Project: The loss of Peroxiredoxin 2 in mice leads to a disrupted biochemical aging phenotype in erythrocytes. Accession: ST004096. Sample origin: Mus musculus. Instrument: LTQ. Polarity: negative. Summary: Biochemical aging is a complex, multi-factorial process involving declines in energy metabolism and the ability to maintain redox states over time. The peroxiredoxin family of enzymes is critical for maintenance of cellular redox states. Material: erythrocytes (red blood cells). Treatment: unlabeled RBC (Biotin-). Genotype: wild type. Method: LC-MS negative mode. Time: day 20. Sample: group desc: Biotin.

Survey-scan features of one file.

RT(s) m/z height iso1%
329 572.3 1.0e4 -
329 468.5 1.0e4 -
329 386.7 9.8e3 -
329 601.1 9.2e3 52
329 369.2 9.1e3 -
329 856.8 7.2e3 -
329 891.9 6.9e3 -
329 598.9 6.0e3 -
329 505.5 5.8e3 -
329 170.2 5.4e3 -
329 682.7 5.2e3 -
329 577.7 4.2e3 -
329 119.1 1.1e4 -
329 211.2 1.0e4 -
329 177.2 9.2e3 -
329 414.7 8.9e3 -
329 223.2 7.8e3 -
329 700.8 7.4e3 -
329 197.2 7.2e3 -
329 806.2 5.5e3 -
329 779.5 5.1e3 -
329 751.6 4.9e3 -
329 667.9 4.8e3 -
329 919.3 4.4e3 -
330 415.3 1.1e4 -
330 168.1 9.6e3 -
330 141.1 9.4e3 -
330 382.3 8.6e3 -
330 611.5 8.5e3 -
330 836.5 8.4e3 -
330 396.8 7.6e3 -
330 902.4 7.2e3 -
330 412.3 7.0e3 -
330 600.7 5.1e3 -
330 188.3 4.9e3 -
330 736.6 4.7e3 -
330 854.5 4.3e3 -
330 574.6 3.6e3 -
330 202.3 3.4e3 -
330 654.4 3.2e3 -
